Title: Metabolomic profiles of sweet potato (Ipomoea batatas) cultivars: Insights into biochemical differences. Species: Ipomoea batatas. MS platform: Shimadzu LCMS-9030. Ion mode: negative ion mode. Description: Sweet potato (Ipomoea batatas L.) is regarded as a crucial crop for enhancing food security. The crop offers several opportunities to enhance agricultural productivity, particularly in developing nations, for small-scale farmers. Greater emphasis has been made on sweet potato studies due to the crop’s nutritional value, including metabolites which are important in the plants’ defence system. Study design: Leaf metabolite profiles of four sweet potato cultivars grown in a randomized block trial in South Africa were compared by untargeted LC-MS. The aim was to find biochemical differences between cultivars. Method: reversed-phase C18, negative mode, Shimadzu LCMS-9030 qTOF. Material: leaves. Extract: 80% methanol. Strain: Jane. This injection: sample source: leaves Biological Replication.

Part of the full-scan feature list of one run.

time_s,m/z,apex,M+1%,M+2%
234,506.1028,1.6e3,-,-
234,969.3077,1.3e3,-,-
234,607.1312,1.8e3,-,-
234,945.2733,1.6e3,-,-
234,821.1078,1.2e3,-,-
234,959.1891,1.2e3,-,-
235,869.2011,3.7e3,46,-
235,515.5489,2.2e3,-,-
235,922.3675,2.1e3,82,-
235,769.1971,1.5e3,-,-
235,922.4243,1.4e3,-,-
235,938.2138,1.4e3,-,-
235,955.1910,1.3e3,63,-
235,922.4024,2.6e3,-,-
235,781.1670,1.8e3,-,-
235,405.3067,1.6e3,-,-
235,933.3048,1.4e3,51,-
235,884.2119,1.2e3,-,-
235,241.0026,1.1e3,-,-
235,406.1827,1.8e3,-,-
235,541.1940,1.8e3,-,-
235,543.1176,1.6e3,-,-
235,353.0300,1.3e3,-,-
235,693.2671,1.3e3,-,-
235,952.2289,1.2e3,-,-
235,806.1700,1.1e3,-,-
235,767.1847,3.8e3,-,-
235,421.0354,3.4e3,25,-
235,339.1091,2.7e3,-,-
235,503.1204,2.5e3,-,-
235,863.1703,2.1e3,58,-
235,479.2499,1.5e3,-,-
235,823.2650,1.4e3,-,-
235,516.0344,1.4e3,-,-
235,461.2406,1.1e3,-,-
236,937.2137,2.8e3,-,-
236,515.2812,3.3e3,-,-
236,406.2163,2.5e3,-,-
236,509.0878,1.6e3,-,-
236,856.1976,1.3e3,-,-
236,900.2161,1.1e3,-,-
236,519.2496,1.1e3,-,-
236,406.3599,1.1e3,-,-
236,405.8464,1.1e3,-,-
236,285.0407,3.4e3,24,-
236,935.2297,3.2e3,66,-
236,549.0903,2.3e3,45,-
236,515.7944,2.1e3,-,-
236,284.9740,1.7e3,-,-
236,895.1460,1.5e3,-,-
236,405.6867,1.4e3,-,-
236,406.4117,1.2e3,-,-
236,905.2183,1.2e3,-,-
236,406.1881,1.7e3,-,-
236,951.2245,1.6e3,-,-
236,959.2779,1.4e3,-,-
236,406.3866,1.4e3,-,-
236,487.1255,3.6e3,37,-
236,768.1879,1.9e3,-,-
236,515.6131,1.7e3,-,-
236,225.0227,1.2e3,-,-
236,619.1687,1.1e3,-,-
237,999.2452,1.5e3,-,-
237,922.3864,1.3e3,-,-
237,813.2286,1.2e3,-,-
237,446.9158,1.2e3,-,-
237,449.2034,3.8e3,-,-
237,696.1605,2.9e3,-,-
237,727.2246,2.8e3,43,-
237,529.1002,3.2e3,-,-
237,193.2740,1.7e3,-,-
237,883.1965,1.3e3,-,-
237,722.1506,1.2e3,-,-
237,542.1315,3.9e3,-,-
237,915.2045,2.8e3,61,-
237,193.3942,2.2e3,-,-
237,724.1616,1.6e3,-,-
237,405.4656,1.6e3,-,-
237,561.1992,1.6e3,-,-
237,827.1862,1.3e3,-,-
237,193.9802,1.1e3,-,-
238,461.2041,3.7e3,-,-
238,132.9949,2.7e3,-,-
238,193.3246,2.0e3,-,-
238,406.1834,1.8e3,-,-
238,448.9148,1.4e3,-,-
238,919.2006,1.2e3,-,-
238,406.0112,1.2e3,-,-
238,507.1492,3.3e3,26,-
238,313.0722,2.9e3,-,-
238,871.1766,2.9e3,-,-
238,539.0988,2.8e3,34,-
238,594.1558,2.8e3,-,-
238,407.1918,2.2e3,-,-
238,539.1815,1.9e3,-,-
238,675.1364,1.8e3,-,-
238,498.1406,1.6e3,-,-
238,193.5184,1.6e3,-,-
238,193.4874,1.5e3,-,-
238,689.1176,1.3e3,-,-
